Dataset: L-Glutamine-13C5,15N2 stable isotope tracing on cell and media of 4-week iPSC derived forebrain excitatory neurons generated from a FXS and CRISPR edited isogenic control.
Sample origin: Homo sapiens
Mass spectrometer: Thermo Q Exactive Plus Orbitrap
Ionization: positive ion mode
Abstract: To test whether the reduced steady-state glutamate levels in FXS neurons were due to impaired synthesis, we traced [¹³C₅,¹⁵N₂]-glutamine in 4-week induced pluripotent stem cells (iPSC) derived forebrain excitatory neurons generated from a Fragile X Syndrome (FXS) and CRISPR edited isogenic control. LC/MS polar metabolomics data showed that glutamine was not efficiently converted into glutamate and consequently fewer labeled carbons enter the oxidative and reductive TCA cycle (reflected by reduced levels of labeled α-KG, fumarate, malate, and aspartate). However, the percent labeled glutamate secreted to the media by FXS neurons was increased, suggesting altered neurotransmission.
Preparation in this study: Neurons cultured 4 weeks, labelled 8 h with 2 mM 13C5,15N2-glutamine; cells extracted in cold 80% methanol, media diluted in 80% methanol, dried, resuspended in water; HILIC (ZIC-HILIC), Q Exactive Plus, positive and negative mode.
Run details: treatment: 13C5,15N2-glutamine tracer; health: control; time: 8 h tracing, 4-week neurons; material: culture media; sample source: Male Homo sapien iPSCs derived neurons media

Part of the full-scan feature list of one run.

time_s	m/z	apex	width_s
479	154.066	3.6e5	18
479	329.137	3.6e5	17
479	195.123	3.4e5	21
479	204.087	2.9e5	10
479	118.053	2.8e5	18
479	179.064	2.6e5	14
479	251.185	2.2e5	21
481	154.074	8.0e5	8
481	83.061	7.9e5	10
481	158.046	6.5e5	16
481	126.022	5.6e5	11
481	115.088	4.8e5	20
481	137.068	4.3e5	21
481	175.072	3.0e5	16
482	217.130	6.2e5	14
482	129.068	4.5e5	10
482	134.063	4.2e5	16
482	154.071	3.6e5	21
482	99.056	2.6e5	58
482	194.118	2.6e5	34
482	112.112	2.4e5	21
482	89.028	1.6e5	9
482	97.041	1.3e5	6
484	176.087	7.9e5	21
484	176.093	7.7e5	24
484	154.077	7.6e5	13
484	151.077	4.9e5	21
484	154.025	4.4e5	21
484	160.077	2.3e5	14
484	145.134	2.1e5	20
485	152.087	5.7e5	20
485	91.071	4.8e5	10
485	381.079	3.8e5	16
485	228.232	1.9e5	24
485	105.045	1.4e5	26
486	150.074	7.3e5	20
486	172.073	5.3e5	20
486	111.044	3.4e5	26
486	345.213	2.5e5	17
486	244.098	2.5e5	16
486	172.116	2.4e5	30
486	90.063	2.1e5	13
486	428.037	1.9e5	10
486	93.045	1.8e5	17
486	360.150	1.6e5	21
488	375.196	4.8e5	17
488	101.071	4.2e5	30
488	106.082	4.0e5	20
488	542.068	4.0e5	31
488	73.790	3.8e5	11
488	189.123	3.2e5	14
488	162.079	2.9e5	16
488	252.144	2.0e5	23
488	102.068	2.0e5	6
488	576.194	1.9e5	11
488	143.082	1.7e5	24
488	114.055	1.5e5	31
489	133.054	8.7e5	20
489	180.103	7.4e5	18
489	87.049	5.9e5	26
489	154.108	3.7e5	9
489	136.115	3.7e5	16
489	202.180	3.4e5	38
489	111.057	2.9e5	24
489	136.083	2.8e5	7
489	409.230	2.8e5	26
489	128.082	1.9e5	24
489	89.083	1.5e5	14
489	239.149	1.2e5	9
491	136.071	6.8e5	14
491	250.051	4.3e5	17
491	194.085	3.9e5	20
491	366.109	3.3e5	14
491	87.057	3.0e5	9
491	99.057	1.6e5	18
492	150.067	8.5e5	9
492	106.071	4.2e5	6
492	346.047	4.1e5	21
492	261.144	3.5e5	21
492	129.139	3.2e5	14
492	416.373	2.0e5	30
492	89.063	2.0e5	14
492	250.093	1.4e5	11
494	109.094	3.1e5	16
494	272.172	2.8e5	18
494	73.077	2.2e5	35
494	244.165	2.1e5	17
494	116.107	2.0e5	37
494	210.196	2.0e5	27
494	73.085	1.8e5	26
494	99.092	1.3e5	11
494	91.030	1.3e5	21
494	175.084	1.3e5	7
495	335.090	4.5e5	33
495	548.172	3.4e5	14
495	315.143	2.1e5	18
495	333.083	2.1e5	20
495	201.160	2.0e5	7
495	112.076	1.9e5	11
495	88.113	1.4e5	7
495	137.082	1.1e5	9
496	116.144	3.7e5	11
496	129.102	3.6e5	26
496	331.069	3.1e5	23
496	135.055	2.3e5	14
496	209.095	1.8e5	9
496	359.135	1.4e5	7
496	150.128	1.2e5	10
496	352.054	1.1e5	6
498	361.183	3.8e5	16
498	172.061	1.7e5	9
498	89.071	1.7e5	16
498	137.065	1.1e5	9
499	190.071	7.2e5	16
499	158.154	6.8e5	17
499	132.115	5.1e5	10
499	473.120	4.8e5	16
499	167.154	3.7e5	11
499	246.181	2.0e5	20
499	142.123	1.2e5	14
501	120.081	2.8e5	33
501	519.153	2.1e5	9
501	76.076	1.4e5	11
502	130.078	3.5e5	13
502	158.165	2.4e5	73
502	139.087	1.5e5	9
502	535.121	1.4e5	13
504	89.064	5.8e5	14
504	127.087	5.3e5	20
504	80.050	4.3e5	24
504	173.077	1.9e5	9
504	393.108	1.0e5	9
505	179.049	8.9e5	16
505	491.157	6.1e5	14
505	129.074	4.9e5	13
505	132.084	4.3e5	14
505	73.048	3.3e5	17
505	79.042	2.9e5	14
505	71.041	2.7e5	14
505	100.022	2.1e5	6
505	332.080	1.9e5	24
505	101.060	1.9e5	16
505	131.086	1.7e5	23
505	157.134	1.4e5	11
506	312.097	9.0e5	17
506	144.982	8.3e5	104
506	152.074	6.7e5	11
506	518.156	3.4e5	18
506	325.179	2.3e5	16
506	516.148	2.1e5	13
506	159.149	1.8e5	10
506	233.059	1.8e5	16
508	315.103	2.3e5	18
508	315.158	1.6e5	8
508	144.102	1.3e5	16
509	266.123	3.3e5	18
509	143.154	1.5e5	17
511	104.062	7.7e5	20
511	119.058	5.1e5	13
511	198.053	5.0e5	16
511	300.645	2.8e5	18
511	329.149	2.2e5	16
511	120.102	1.7e5	6
512	184.153	8.5e5	8
512	405.182	7.1e5	21
512	421.111	6.3e5	16
512	238.045	5.1e5	21
512	176.055	5.0e5	20
512	263.050	4.7e5	18
512	172.080	4.6e5	21
512	105.059	3.2e5	10
512	184.037	3.1e5	20
513	184.097	8.1e5	11
513	88.040	6.4e5	21
513	103.059	6.1e5	20
513	98.061	4.7e5	21
513	174.087	4.5e5	8
513	381.103	3.9e5	13
513	284.033	2.9e5	20
515	103.052	8.7e5	17
515	155.082	3.4e5	16
515	74.098	2.7e5	11
515	578.227	2.3e5	18
515	100.051	2.1e5	17
515	80.973	1.6e5	24
515	97.042	1.3e5	11
516	378.124	5.5e5	13
516	572.187	4.1e5	10
516	173.083	3.0e5	16
516	152.071	2.6e5	8
516	151.074	1.8e5	18
518	286.591	2.3e5	13
519	91.784	2.6e5	17
519	71.073	2.2e5	20
520	136.051	2.8e5	23
520	592.161	2.4e5	13
520	405.095	2.2e5	14
520	124.041	1.7e5	16
522	582.211	4.4e5	14
522	138.058	3.6e5	13
522	207.059	3.1e5	34
523	135.042	3.7e5	21
523	135.048	3.5e5	16
523	184.043	3.2e5	17
523	163.073	2.6e5	18
523	265.080	1.9e5	19
523	173.021	1.6e5	13
525	163.080	5.0e5	14
525	120.102	1.8e5	17
525	138.055	1.4e5	7
528	336.140	4.4e5	13
528	378.069	2.4e5	10
528	129.139	7.2e4	7
529	88.113	3.7e5	23
529	241.129	3.4e5	14
529	184.106	1.6e5	6
529	394.150	1.6e5	22
529	250.093	1.5e5	12
529	315.143	1.4e5	9
529	264.055	1.2e5	20
529	105.045	9.7e4	193
529	166.046	8.4e4	33
529	111.057	7.5e4	10
530	395.109	7.3e5	19
530	417.091	2.6e5	16
530	358.122	2.0e5	13
530	153.139	2.0e5	10
530	234.077	1.9e5	16
532	184.054	2.2e5	12
532	146.093	1.1e5	36
532	455.076	1.1e5	13
532	271.104	9.1e4	12
532	235.092	8.2e4	10
532	310.113	5.6e4	9
533	228.037	1.3e5	10
533	239.106	1.3e5	23
533	168.066	1.2e5	52
533	157.074	8.7e4	27
533	152.071	7.9e4	16
533	89.068	6.4e4	13
533	155.107	6.1e4	9
533	376.053	5.1e4	10
535	340.028	1.8e5	17
535	450.018	1.5e5	10
535	145.097	1.1e5	193
535	500.246	8.8e4	13
535	97.042	8.4e4	23
535	127.052	7.2e4	13
535	292.142	5.5e4	33
536	237.997	1.4e5	14
536	101.108	1.3e5	14
536	97.992	1.2e5	30
536	128.954	8.0e4	13
536	257.153	7.5e4	25
536	308.064	5.7e4	10
536	170.129	5.5e4	19
536	137.059	3.8e4	10
538	83.061	7.8e5	36
538	96.081	6.7e5	204
538	216.015	4.4e5	17
538	612.089	1.7e5	16
538	405.010	1.4e5	19
538	133.080	1.2e5	27
538	428.177	1.2e5	17
538	250.627	1.2e5	9
538	422.036	1.0e5	20
538	249.999	9.5e4	12
538	343.165	9.1e4	16
538	148.087	7.8e4	157
538	167.154	7.6e4	114
538	154.098	7.0e4	171
538	157.170	6.2e4	12
538	186.124	6.0e4	20
539	423.079	6.3e5	9
539	234.025	5.7e5	14
539	290.020	2.6e5	13
539	145.063	2.2e5	33
539	213.040	1.8e5	14
539	445.061	1.7e5	13
539	613.092	1.6e5	20
539	631.069	1.4e5	14
539	280.169	1.3e5	25
539	136.048	1.2e5	20
539	423.131	7.9e4	12
539	431.072	7.6e4	12
539	639.072	6.4e4	10
539	117.066	6.3e4	22
541	267.174	8.1e5	29
541	609.086	7.2e5	19
541	187.073	4.8e5	16
541	204.087	4.2e5	20
541	112.051	3.2e5	23
541	138.055	2.8e5	19
541	608.089	2.6e5	19
541	245.113	2.4e5	19
541	172.072	2.0e5	17
541	214.099	1.3e5	27
541	153.090	1.2e5	52
541	195.016	9.9e4	16
541	194.033	8.9e4	13
541	127.052	8.1e4	16
541	186.196	5.9e4	26
541	133.076	4.0e4	20
542	139.052	6.1e5	16
542	169.063	9.9e4	20
542	133.105	9.6e4	87
542	115.064	8.6e4	25
542	282.118	7.0e4	6
542	238.180	4.2e4	10
543	90.092	8.9e5	13
543	353.062	3.9e5	12
543	227.223	2.3e5	22
543	339.264	1.4e5	29
543	615.155	1.4e5	10
543	227.125	1.3e5	19
543	375.044	1.2e5	10
543	353.185	8.8e4	13
543	166.098	7.6e4	190
543	632.066	7.4e4	13
543	262.103	7.3e4	17
543	325.056	6.1e4	16
543	750.104	5.3e4	7
543	167.091	5.3e4	13
543	195.088	4.2e4	10
545	324.059	3.9e5	14
545	115.089	1.4e5	29
545	498.220	1.2e5	12
545	325.092	1.2e5	14
545	268.177	1.0e5	26
545	191.066	9.8e4	20
545	388.181	9.4e4	26
545	260.053	9.4e4	14
545	239.032	8.5e4	9
545	214.969	7.2e4	14
545	274.092	6.5e4	22
545	173.129	6.0e4	78
545	292.103	5.2e4	12
546	365.105	1.4e5	23
546	111.075	1.1e5	23
546	330.073	1.1e5	26
546	561.197	7.3e4	17
546	93.045	7.0e4	13
546	168.069	5.6e4	26
546	168.077	5.3e4	23
546	182.118	4.0e4	16
548	220.004	1.8e5	13
548	279.686	1.4e5	19
548	159.149	1.3e5	53
548	192.033	1.1e5	38
548	204.134	7.5e4	10
548	107.079	5.5e4	9
548	313.176	5.0e4	12
548	186.961	5.0e4	16
548	436.342	4.8e4	17
548	84.056	3.9e4	7
549	185.990	2.1e5	13
549	327.009	1.5e5	13
549	347.074	8.9e4	12
549	161.993	6.4e4	19
549	235.092	5.9e4	22
549	302.999	5.7e4	7
549	170.097	5.1e4	9
549	284.331	3.9e4	14
551	164.008	8.2e5	19
551	145.134	3.4e5	20
551	284.197	1.9e5	27
551	241.031	8.4e4	17
551	212.085	6.7e4	23
551	246.049	5.6e4	12
552	231.098	4.5e5	17
552	349.054	2.1e5	16
552	343.012	1.3e5	14
552	321.952	8.1e4	7
552	444.960	7.4e4	10
552	283.967	7.3e4	16
552	363.135	5.6e4	14
552	483.183	5.5e4	19
552	215.114	4.6e4	9
554	277.139	5.6e5	17
554	305.027	4.4e5	14
554	299.970	2.4e5	12
554	139.052	1.3e5	14
554	120.966	1.2e5	23
554	446.047	1.1e5	13
554	401.918	1.0e5	14
554	400.976	6.7e4	13
554	500.968	6.0e4	6
554	123.092	4.8e4	17
554	89.060	3.9e4	22
555	424.064	2.4e5	12
555	422.978	1.9e5	14
555	137.046	1.7e5	19
555	205.035	1.7e5	19
555	472.115	9.0e4	12
555	565.083	8.1e4	7
555	146.118	5.5e4	29
555	179.982	5.3e4	16
555	288.119	4.8e4	16
555	75.064	4.7e4	7
555	163.098	4.2e4	10
